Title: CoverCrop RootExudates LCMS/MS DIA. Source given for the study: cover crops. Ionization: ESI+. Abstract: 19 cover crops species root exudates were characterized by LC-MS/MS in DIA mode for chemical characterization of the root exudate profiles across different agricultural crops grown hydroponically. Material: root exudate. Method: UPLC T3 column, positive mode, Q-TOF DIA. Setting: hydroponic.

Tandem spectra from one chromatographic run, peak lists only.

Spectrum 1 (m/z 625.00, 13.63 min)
m/z:
332.2401,279.0932,201.0464,336.2686,100.0759,334.2518,348.2682,346.2534,338.2835,350.2833,333.2440,394.3461,324.2689,352.2995,322.2528,443.3345,387.2758,280.0969,326.1935,362.2829,344.2375,124.0872,149.0237,569.3800,364.3016,411.3651,326.2837,337.2726
rel. int.:
100,73,72,41,40,39,29,28,24,21,20,19,19,18,16,15,13,12,10,10,10,10,10,10,10,9,9,9

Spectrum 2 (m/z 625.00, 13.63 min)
m/z:
332.2401,279.0934,201.0464,100.0761,334.2510,336.2682,333.2442,348.2673,346.2532,350.2838,338.2838,324.2683,322.2531,352.3001,280.0975,443.3349,569.3846,362.2831,149.0251,337.2728,326.1942,335.2543,394.3444,457.3504,360.2679,133.0863,344.2381,320.2383
rel. int.:
100,54,52,28,27,26,21,20,17,16,15,14,14,11,11,10,8,8,7,7,7,7,7,7,6,6,6,6

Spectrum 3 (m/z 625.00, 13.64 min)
m/z:
332.2404,201.0461,279.0934,336.2679,333.2437,334.2501,100.0761,348.2681,350.2840,346.2532,338.2832,324.2689,322.2542,443.3355,352.2997,569.3867,149.0248,280.0974,415.3060,393.3174,362.2830,409.3497,326.1948,360.2681,344.2390,124.0880,429.3196,326.2833
rel. int.:
100,38,37,22,22,21,20,16,13,13,12,10,9,8,8,7,7,6,6,6,6,6,6,5,5,5,5,5

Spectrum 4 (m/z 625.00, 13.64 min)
m/z:
332.2407,279.0938,201.0464,333.2436,336.2680,100.0761,334.2505,348.2682,350.2846,338.2842,346.2532,324.2699,443.3347,322.2530,352.3007,393.3175,569.3823,149.0254,415.3043,280.0974,124.0872,337.2729,362.2839,360.2693,411.3649,364.3006,421.3506,499.3401
rel. int.:
100,32,31,22,21,20,20,15,12,12,12,10,8,8,8,7,6,6,6,5,5,5,5,5,5,5,5,4

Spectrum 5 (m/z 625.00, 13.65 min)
m/z:
332.2412,279.0940,100.0757,201.0468,336.2696,333.2436,334.2517,348.2697,58.0288,393.3167,338.2859,350.2863,346.2533,324.2703,443.3358,322.2532,362.2847,280.0987,133.0875,352.2994,149.0255,89.0605,98.9843,409.3497,499.3436,360.2722,415.3065,340.3011
rel. int.:
100,41,39,34,20,20,18,14,14,13,11,11,10,8,7,7,6,6,6,6,6,6,5,5,5,5,5,5

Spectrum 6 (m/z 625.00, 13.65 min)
m/z:
332.2403,201.0465,279.0932,336.2682,100.0758,393.3148,334.2507,333.2435,348.2680,346.2525,350.2832,338.2835,324.2683,322.2526,268.1815,415.3047,443.3337,352.2993,499.3407,362.2841,280.0977,337.2705,149.0250,457.3506,421.3495,124.0867,326.2825,372.3619
rel. int.:
100,40,38,25,23,22,22,21,19,14,13,13,11,10,10,9,9,8,7,7,6,6,6,6,6,6,5,5

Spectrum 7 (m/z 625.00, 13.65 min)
m/z:
332.2400,279.0939,201.0465,393.3158,100.0762,336.2686,334.2519,348.2686,268.1825,333.2444,338.2845,350.2845,346.2531,415.3048,324.2688,394.3219,443.3357,352.2992,322.2533,499.3408,280.0970,362.2852,124.0867,133.0866,344.2397,360.2689,429.3182,457.3517
rel. int.:
100,67,58,43,34,34,29,29,23,21,21,20,20,17,15,14,13,13,12,11,10,10,9,8,8,8,8,8

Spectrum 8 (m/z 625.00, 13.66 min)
m/z:
393.3165,332.2401,201.0466,279.0935,336.2682,100.0761,268.1823,348.2680,334.2521,346.2530,350.2841,415.3055,338.2844,394.3214,324.2689,322.2531,443.3351,352.3000,333.2449,499.3407,360.2702,411.3673,280.0976,362.2837,344.2383,133.0882,326.1941,124.0875
rel. int.:
100,94,92,91,60,59,57,48,45,36,35,33,32,31,28,24,21,20,19,18,16,15,15,15,14,14,13,13

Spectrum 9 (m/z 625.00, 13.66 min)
m/z:
393.3153,279.0934,201.0464,268.1824,336.2687,100.0759,332.2395,348.2688,334.2525,394.3210,415.3053,350.2836,346.2518,338.2832,324.2691,322.2528,352.3002,443.3331,280.0969,124.0865,269.1879,355.0709,362.2830,360.2693,326.1944,429.3192,364.2994,499.3396
rel. int.:
100,89,84,60,53,46,42,42,34,31,30,30,28,26,24,18,18,16,14,13,13,13,12,12,12,11,11,11

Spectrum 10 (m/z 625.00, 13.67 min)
m/z:
393.3151,201.0467,279.0934,268.1822,100.0763,336.2684,348.2679,334.2530,394.3211,338.2835,350.2838,346.2531,415.3053,324.2691,332.2402,352.3004,322.2548,443.3352,362.2848,280.0984,326.1938,355.0708,281.0511,124.0878,387.3679,269.1873,360.2678,133.0867
rel. int.:
100,83,82,54,44,41,38,31,29,29,28,25,23,21,20,19,17,16,16,14,14,14,13,12,11,11,11,11

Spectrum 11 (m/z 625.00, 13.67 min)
m/z:
393.3158,279.0937,201.0464,268.1832,336.2682,100.0759,348.2681,346.2531,334.2527,394.3216,338.2843,350.2841,324.2684,415.3046,352.3001,443.3344,355.0698,322.2538,332.2398,326.1941,280.0969,281.0512,269.1875,387.3681,362.2837,364.2997,337.2739,124.0877
rel. int.:
100,98,90,59,54,48,41,33,32,31,30,30,25,25,21,20,20,19,17,17,15,15,14,14,13,13,13,13

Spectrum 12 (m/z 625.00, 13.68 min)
m/z:
279.0936,201.0465,393.3152,336.2689,100.0757,348.2681,268.1815,334.2538,338.2845,346.2536,350.2838,324.2683,355.0710,394.3198,352.2986,281.0515,443.3338,415.3056,322.2525,360.2690,362.2826,326.1937,371.1015,124.0871,280.0963,364.3027,457.3510,340.2998
rel. int.:
100,98,85,58,50,48,47,37,33,33,32,24,24,22,22,22,21,20,18,18,17,16,15,15,15,13,13,12

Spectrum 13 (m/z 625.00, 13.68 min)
m/z:
279.0934,201.0466,393.3159,336.2676,100.0761,348.2682,334.2529,355.0703,350.2838,346.2531,268.1825,371.1010,281.0510,338.2831,352.2998,324.2682,322.2538,443.3351,326.1947,415.3047,394.3205,362.2839,429.0887,360.2699,124.0871,364.3006,133.0862,280.0970
rel. int.:
100,98,67,66,59,53,40,39,39,38,36,35,34,31,30,29,26,24,22,19,18,17,17,15,15,15,15,15

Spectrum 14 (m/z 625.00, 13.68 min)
m/z:
279.0934,201.0466,336.2686,100.0761,348.2685,355.0704,371.1012,281.0521,393.3161,350.2838,338.2844,346.2539,334.2533,352.2995,322.2534,324.2686,429.0891,445.1188,443.3339,386.2854,280.0969,326.1938,362.2847,341.0186,360.2698,356.0717,124.0869,364.3008
rel. int.:
100,95,56,50,49,49,48,45,37,33,33,32,31,24,23,23,21,18,17,17,17,17,16,16,15,14,13,13

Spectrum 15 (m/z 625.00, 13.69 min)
m/z:
279.0930,201.0464,371.1008,355.0697,281.0515,336.2684,100.0758,348.2675,346.2530,429.0885,338.2837,350.2838,334.2520,445.1194,393.3170,386.2842,324.2690,352.3000,372.1023,341.0172,322.2524,356.0728,443.3335,149.0238,326.1951,362.2835,503.1076,280.0968
rel. int.:
100,99,82,68,68,61,53,53,38,35,35,34,32,30,25,25,24,24,23,22,21,21,21,19,18,17,17,16

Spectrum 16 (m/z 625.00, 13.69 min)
m/z:
279.0940,201.0465,371.1007,281.0511,355.0699,336.2681,348.2690,100.0757,429.0885,350.2844,445.1197,346.2531,338.2838,341.0186,386.2846,334.2531,372.1019,352.3004,443.3328,324.2691,356.0706,503.1077,322.2530,282.0528,266.9998,362.2829,149.0242,223.0643
rel. int.:
100,98,96,82,78,60,52,50,39,37,35,33,33,33,31,31,30,25,24,23,22,21,20,19,19,18,18,17

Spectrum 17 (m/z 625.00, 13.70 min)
m/z:
371.1009,355.0695,279.0938,281.0509,201.0464,336.2683,348.2682,100.0760,429.0884,445.1200,338.2838,386.2846,350.2823,341.0172,334.2528,346.2546,372.1023,503.1084,356.0699,352.2991,443.3340,324.2701,266.9994,149.0241,223.0648,373.0994,297.0825,207.0339
rel. int.:
100,89,84,81,79,56,47,46,45,39,34,34,31,31,31,30,27,24,24,23,21,20,19,19,18,17,17,16

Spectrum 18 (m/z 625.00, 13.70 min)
m/z:
371.1015,279.0938,355.0700,281.0511,201.0467,336.2682,348.2686,100.0764,429.0883,445.1202,350.2840,341.0178,338.2843,346.2538,386.2843,372.1021,334.2529,356.0710,352.2998,324.2693,443.3343,503.1082,266.9997,223.0646,282.0527,360.2693,373.1008,322.2524
rel. int.:
100,91,88,86,80,62,45,44,43,39,37,35,34,32,32,29,28,28,24,24,21,21,20,20,19,18,18,17

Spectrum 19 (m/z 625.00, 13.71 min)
m/z:
371.1007,279.0935,201.0463,281.0512,355.0695,336.2681,100.0759,348.2680,429.0873,445.1194,350.2842,338.2845,346.2531,334.2531,341.0167,372.1014,386.2850,356.0713,324.2691,352.3002,443.3332,503.1069,267.0009,223.0645,282.0521,362.2825,360.2673,322.2527
rel. int.:
100,91,84,84,82,62,54,53,44,39,38,37,32,32,31,28,28,25,25,24,24,24,22,20,19,18,18,17

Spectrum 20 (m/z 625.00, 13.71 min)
m/z:
279.0934,201.0464,371.1013,355.0701,281.0508,336.2681,348.2690,100.0759,350.2853,338.2843,429.0887,334.2531,445.1191,346.2534,341.0178,372.1027,324.2691,352.2999,443.3342,503.1087,386.2856,362.2859,356.0724,360.2686,322.2535,124.0875,358.2556,267.0004
rel. int.:
100,91,90,81,76,69,64,62,47,45,39,38,37,36,30,29,29,26,23,23,21,20,20,20,20,19,19,18

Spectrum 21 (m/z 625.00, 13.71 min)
m/z:
201.0464,279.0935,371.1008,336.2682,100.0757,355.0694,348.2682,281.0519,350.2833,338.2839,334.2528,346.2528,429.0889,324.2682,352.2997,443.3343,445.1209,362.2845,341.0176,372.1021,360.2669,322.2521,280.0977,340.3011,338.1937,124.0872,364.2975,356.0712
rel. int.:
100,98,64,62,56,56,54,53,39,36,35,34,27,27,26,24,24,20,19,18,17,17,16,16,15,15,15,15

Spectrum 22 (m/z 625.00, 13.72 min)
m/z:
279.0934,201.0465,336.2685,348.2677,100.0759,371.1022,350.2840,355.0707,338.2832,281.0515,352.2994,346.2523,334.2526,443.3332,324.2687,362.2848,429.0891,360.2678,280.0976,364.2993,124.0865,322.2546,429.3183,349.2701,358.2554,133.0855,337.2710,445.1198
rel. int.:
100,92,59,52,49,42,39,36,35,30,27,26,25,23,23,19,18,17,17,16,16,16,14,14,13,13,13,13

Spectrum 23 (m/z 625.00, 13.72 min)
m/z:
279.0933,201.0467,100.0761,336.2681,348.2686,350.2835,338.2844,346.2535,334.2540,355.0702,371.1015,324.2687,443.3338,352.3000,364.2988,281.0515,124.0873,360.2683,362.2842,280.0974,358.2554,133.0864,322.2527,429.0909,340.2995,429.3171,487.3591,338.1958
rel. int.:
100,98,54,54,51,36,32,30,28,23,23,23,20,20,19,18,18,17,16,15,15,13,13,13,13,13,12,12

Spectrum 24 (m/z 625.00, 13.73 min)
m/z:
279.0937,201.0466,100.0762,336.2685,348.2683,350.2844,338.2836,346.2530,334.2529,443.3341,324.2694,352.2994,360.2687,124.0872,362.2839,364.2989,457.3502,355.0706,322.2538,487.3635,280.0977,133.0862,337.2730,366.3167,358.2554,429.3185,371.1008,340.2975
rel. int.:
100,94,62,61,58,48,40,32,31,28,25,24,22,19,19,18,17,16,16,16,15,15,14,14,14,14,14,14

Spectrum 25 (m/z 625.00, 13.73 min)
m/z:
279.0937,201.0464,100.0762,348.2684,336.2685,350.2839,338.2841,334.2531,346.2531,352.2999,443.3348,362.2848,324.2693,360.2693,124.0862,364.3008,280.0970,322.2527,366.3158,429.3187,349.2721,457.3495,340.2991,338.1962,358.2544,337.2716,487.3598,133.0863
rel. int.:
100,94,57,57,56,43,35,33,31,25,25,23,23,20,18,17,16,15,15,14,14,14,13,13,13,13,12,12

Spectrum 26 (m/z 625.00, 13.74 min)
m/z:
279.0934,201.0464,336.2686,100.0759,348.2678,350.2835,338.2834,334.2540,346.2526,352.2992,443.3344,324.2684,360.2687,362.2837,364.3001,124.0868,457.3482,338.1955,322.2529,429.3181,349.2716,280.0972,340.3010,487.3610,133.0861,399.3070,366.3154,358.2554
rel. int.:
100,99,66,65,61,47,38,36,35,28,25,23,23,23,19,18,17,16,16,15,15,15,14,14,14,14,13,13

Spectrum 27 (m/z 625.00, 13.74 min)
m/z:
201.0469,279.0931,348.2682,100.0760,336.2691,350.2837,338.2838,346.2530,334.2527,352.2993,443.3330,324.2686,360.2683,362.2844,364.2996,280.0977,591.3609,124.0867,487.3589,349.2726,457.3522,133.0874,366.3163,322.2535,338.1953,340.3004,429.3174,358.2551
rel. int.:
100,100,54,53,49,41,36,29,27,24,23,20,20,19,17,16,16,16,15,14,14,13,13,13,12,12,12,12

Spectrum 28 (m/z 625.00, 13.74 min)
m/z:
279.0934,201.0463,336.2678,348.2679,100.0758,350.2841,338.2837,346.2535,334.2523,352.2996,443.3343,362.2826,324.2688,360.2688,364.2994,124.0876,280.0965,133.0860,591.3600,349.2719,457.3484,340.3014,487.3600,366.3155,429.3177,415.3041,358.2542,338.1948
rel. int.:
100,85,55,51,49,42,36,28,27,24,23,21,21,18,17,17,15,14,14,14,13,13,12,12,12,11,11,11

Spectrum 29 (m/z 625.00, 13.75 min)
m/z:
279.0941,201.0467,336.2692,100.0758,348.2685,350.2837,338.2845,346.2538,334.2536,352.2996,443.3356,362.2850,360.2696,324.2689,280.0971,124.0874,322.2544,457.3499,349.2722,364.2983,429.3186,487.3616,337.2723,340.3002,423.3653,394.3437,366.3150,351.2874
rel. int.:
100,100,51,50,48,41,35,29,26,23,23,18,18,17,17,16,15,13,13,13,13,12,12,12,12,12,10,10

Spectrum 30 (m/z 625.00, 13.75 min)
m/z:
279.0934,201.0464,336.2682,348.2687,100.0760,350.2838,338.2833,346.2533,352.2997,334.2527,443.3352,280.0973,362.2848,324.2699,124.0867,394.3462,360.2686,364.2998,133.0875,322.2521,349.2710,366.3176,429.3179,340.2993,415.3054,487.3625,457.3513,202.0495
rel. int.:
100,83,43,41,39,36,31,25,23,21,20,18,16,15,14,14,13,13,12,12,11,11,11,10,10,10,9,9

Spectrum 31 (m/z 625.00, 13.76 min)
m/z:
201.0465,279.0933,336.2687,100.0759,348.2680,350.2837,338.2838,346.2536,334.2527,394.3461,352.2992,443.3338,360.2688,324.2682,362.2842,124.0868,364.3001,395.3425,415.3053,340.3005,429.3198,133.0865,349.2717,322.2532,280.0956,337.2748,366.3151,487.3590
rel. int.:
100,94,61,58,57,50,37,34,30,29,29,27,25,23,22,20,18,17,16,16,15,15,14,14,14,14,13,13

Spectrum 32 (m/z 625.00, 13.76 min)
m/z:
279.0938,201.0463,348.2686,100.0761,336.2672,350.2833,338.2840,394.3460,334.2532,346.2534,352.2995,443.3348,362.2857,324.2686,124.0878,280.0980,360.2693,364.3004,395.3448,457.3515,429.3168,415.3044,349.2708,358.2532,487.3599,133.0858,340.2989,366.3135
rel. int.:
100,92,54,48,48,40,35,35,28,27,26,22,18,18,18,17,16,16,14,13,13,13,12,12,12,12,11,11

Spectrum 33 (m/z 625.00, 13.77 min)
m/z:
201.0461,279.0929,394.3455,100.0757,348.2676,336.2677,350.2835,338.2838,352.2986,443.3337,395.3452,346.2532,334.2531,124.0872,362.2827,360.2676,364.2994,324.2690,280.0967,487.3629,457.3492,429.3170,415.3035,366.3145,322.2525,337.2722,431.3438,358.2546
rel. int.:
100,99,63,59,54,53,46,38,29,28,28,28,27,25,23,21,20,20,18,15,15,14,14,14,14,12,12,12

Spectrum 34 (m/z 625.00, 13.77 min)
m/z:
279.0932,201.0464,394.3464,100.0759,336.2679,348.2682,350.2840,338.2829,352.2989,334.2528,346.2534,395.3456,443.3333,362.2829,124.0874,360.2678,364.2987,324.2697,487.3605,280.0974,429.3172,340.2990,457.3494,358.2533,349.2723,431.3488,415.3061,366.3144
rel. int.:
100,100,79,63,60,58,49,42,33,32,30,30,28,23,22,22,19,19,17,17,16,15,15,15,14,14,13,13

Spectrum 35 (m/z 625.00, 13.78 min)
m/z:
201.0466,279.0932,394.3461,100.0760,348.2681,336.2682,350.2836,338.2839,334.2534,352.3000,346.2531,395.3458,362.2827,443.3355,360.2678,364.3003,124.0869,324.2700,457.3520,487.3606,429.3195,280.0976,366.3154,358.2534,431.3463,340.2995,167.0714,349.2712
rel. int.:
100,96,62,53,49,49,41,33,27,27,25,23,23,22,19,19,19,16,16,15,15,13,13,12,12,12,11,11

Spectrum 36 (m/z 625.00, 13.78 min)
m/z:
201.0467,279.0931,348.2680,100.0760,336.2680,394.3452,350.2840,338.2837,352.2995,346.2534,443.3336,334.2526,362.2841,124.0873,360.2684,395.3424,364.2992,280.0977,324.2683,429.3188,349.2720,487.3628,366.3155,340.2991,354.3156,98.9842,431.3436,202.0499
rel. int.:
100,97,48,47,43,43,39,33,27,23,22,21,20,17,17,16,16,16,14,12,12,12,12,12,11,10,10,10

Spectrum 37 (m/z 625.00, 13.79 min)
m/z:
201.0464,279.0936,100.0760,348.2675,336.2683,350.2833,338.2850,394.3456,352.3001,334.2522,443.3334,346.2530,362.2838,360.2689,124.0873,280.0977,324.2704,395.3425,364.2987,487.3618,457.3505,338.1956,349.2733,358.2542,429.3171,340.2991,133.0874,202.0505
rel. int.:
100,97,47,44,43,41,32,28,25,23,22,19,19,17,16,16,14,14,14,12,12,12,12,11,11,11,11,10

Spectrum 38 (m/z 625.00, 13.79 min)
m/z:
201.0465,279.0939,100.0763,348.2685,336.2688,350.2840,338.2836,352.3005,334.2530,443.3340,362.2848,124.0877,394.3458,368.3910,364.2991,346.2534,360.2688,280.0965,324.2691,457.3528,340.3008,349.2716,429.3189,395.3401,487.3607,366.3155,358.2550,399.3082
rel. int.:
100,93,58,56,52,50,36,29,27,26,24,22,21,21,20,19,19,18,15,14,14,14,14,14,13,13,13,12

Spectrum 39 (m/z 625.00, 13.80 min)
m/z:
279.0934,201.0465,348.2684,100.0759,336.2682,350.2835,338.2844,352.2990,443.3333,362.2836,368.3878,346.2537,334.2524,360.2685,124.0875,280.0978,364.2994,487.3625,133.0867,340.3011,429.3190,457.3496,324.2685,349.2711,366.3145,338.1954,395.3403,394.3468
rel. int.:
100,100,47,44,42,38,32,25,22,20,20,20,19,18,17,17,15,14,13,12,12,12,12,11,11,11,11,10

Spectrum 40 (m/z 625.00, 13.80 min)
m/z:
279.0937,201.0467,348.2683,100.0757,350.2845,336.2683,338.2842,352.2999,443.3334,334.2527,368.3889,362.2842,124.0875,360.2676,346.2524,280.0978,364.2993,429.3179,366.3157,457.3504,340.3012,324.2695,399.3090,487.3610,358.2535,349.2691,337.2729,338.1966
rel. int.:
100,99,51,46,45,40,32,27,25,24,21,21,20,19,18,16,15,15,13,13,13,12,12,12,11,10,10,10

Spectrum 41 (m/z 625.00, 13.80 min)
m/z:
279.0937,201.0469,348.2689,100.0758,336.2690,350.2836,338.2846,352.3002,443.3344,124.0871,362.2838,368.3881,334.2529,280.0978,346.2529,364.3008,360.2702,429.3181,457.3512,202.0496,487.3616,358.2545,133.0863,340.3004,351.2879,366.3138,399.3070,324.2679
rel. int.:
100,98,41,36,35,31,24,19,18,17,17,16,16,16,16,14,14,10,10,10,9,9,9,8,8,8,8,8

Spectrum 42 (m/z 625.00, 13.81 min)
m/z:
201.0472,279.0931,348.2689,100.0761,336.2682,350.2841,338.2835,352.2985,334.2526,443.3333,362.2839,360.2676,368.3888,346.2544,124.0869,210.1488,280.0969,364.2991,340.3012,487.3627,429.3186,457.3491,366.3165,324.2682,133.0854,349.2702,354.3155,351.2869
rel. int.:
100,100,47,46,39,37,30,25,23,22,19,19,19,19,17,17,16,16,13,13,13,12,12,11,9,9,9,9

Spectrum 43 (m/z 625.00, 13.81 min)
m/z:
279.0934,201.0464,348.2685,100.0758,350.2834,336.2682,338.2841,352.3008,443.3338,210.1495,334.2537,362.2835,364.2998,280.0975,124.0866,346.2527,360.2679,368.3890,457.3495,429.3206,133.0868,366.3147,202.0509,487.3593,349.2730,340.3009,531.3895,337.2740
rel. int.:
100,96,46,42,42,36,25,24,22,19,19,18,18,17,17,16,15,14,12,12,11,11,11,11,11,11,9,9

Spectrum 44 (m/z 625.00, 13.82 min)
m/z:
201.0470,279.0936,100.0758,348.2684,350.2841,336.2689,338.2836,210.1494,443.3338,352.3002,360.2688,362.2852,334.2536,124.0876,364.2999,346.2538,537.4108,280.0977,502.4233,429.3185,340.3007,457.3498,487.3591,366.3150,133.0863,368.3878,349.2725,202.0518
rel. int.:
100,95,53,50,46,43,34,30,28,27,23,23,23,20,20,19,19,18,14,13,13,13,13,12,12,12,12,11

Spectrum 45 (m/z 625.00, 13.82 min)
m/z:
201.0464,279.0934,100.0761,348.2688,350.2845,537.4128,336.2687,210.1491,338.2839,352.2996,443.3354,362.2841,334.2536,124.0866,346.2530,360.2696,364.2995,502.4253,487.3612,280.0974,457.3500,366.3156,340.3005,368.3878,349.2713,429.3190,538.4168,358.2535
rel. int.:
100,93,51,49,45,40,39,33,33,27,26,25,21,19,19,18,18,16,15,15,13,13,12,11,11,11,11,10

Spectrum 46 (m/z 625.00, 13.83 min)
m/z:
279.0935,201.0468,537.4123,100.0760,348.2690,350.2831,336.2685,210.1485,338.2848,443.3342,352.2987,362.2853,124.0874,346.2542,360.2685,334.2528,364.3001,538.4153,368.3888,280.0974,502.4225,487.3606,429.3182,457.3502,366.3146,133.0873,340.3001,98.9853
rel. int.:
100,97,73,58,57,45,41,35,34,27,27,25,22,21,19,19,18,18,17,15,15,14,14,14,13,13,13,11

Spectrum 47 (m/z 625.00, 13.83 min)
m/z:
201.0465,279.0934,537.4123,100.0757,348.2677,350.2836,336.2682,338.2841,368.3899,538.4149,443.3336,352.2989,124.0867,362.2850,210.1496,360.2688,334.2531,364.2991,346.2540,280.0970,394.3443,429.3177,457.3510,487.3605,393.3157,340.3003,133.0874,349.2708
rel. int.:
100,99,96,51,47,41,35,34,29,26,25,24,23,21,20,20,19,18,18,17,15,14,14,13,13,13,12,12

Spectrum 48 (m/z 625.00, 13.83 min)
m/z:
537.4121,201.0465,279.0939,348.2687,100.0758,350.2836,368.3884,338.2848,538.4164,336.2682,352.2997,443.3335,362.2835,124.0872,394.3438,334.2525,210.1487,360.2687,346.2528,364.2993,393.3166,280.0978,429.3205,366.3138,457.3499,487.3605,399.3101,133.0871
rel. int.:
100,78,75,38,37,34,29,28,27,26,19,18,17,16,15,15,14,14,14,14,12,12,11,10,10,10,9,8

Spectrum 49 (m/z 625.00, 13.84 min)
m/z:
537.4122,201.0466,279.0935,368.3889,100.0757,348.2686,538.4155,350.2836,336.2684,338.2850,352.2992,362.2839,394.3459,443.3343,124.0863,360.2683,334.2531,346.2543,364.2998,393.3170,394.4046,280.0974,429.3198,457.3520,366.3141,487.3610,133.0854,399.3086
rel. int.:
100,64,63,37,29,29,27,25,22,21,16,16,15,14,13,13,11,11,11,11,11,11,9,8,8,8,8,7

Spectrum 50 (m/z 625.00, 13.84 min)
m/z:
537.4124,279.0935,201.0460,368.3887,348.2684,538.4161,100.0764,350.2844,338.2842,394.3453,336.2686,352.2991,394.4036,443.3332,124.0870,362.2840,312.3273,360.2672,334.2530,346.2528,364.2996,393.3169,280.0969,395.3437,369.3931,366.3160,457.3497,487.3608
rel. int.:
100,55,51,39,28,28,26,24,21,21,20,14,14,14,13,13,12,12,11,10,10,9,9,9,8,8,8,8

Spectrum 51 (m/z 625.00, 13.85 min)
m/z:
537.4119,279.0935,201.0466,368.3889,348.2682,350.2841,538.4149,394.3462,100.0758,336.2675,394.4037,338.2843,352.2990,312.3263,443.3332,124.0879,364.2986,362.2836,334.2532,346.2534,369.3914,280.0976,360.2660,366.3155,487.3607,393.3161,395.3491,457.3512
rel. int.:
100,57,56,41,30,27,26,26,25,21,20,19,17,16,15,13,13,12,11,10,10,9,9,9,9,9,8,8
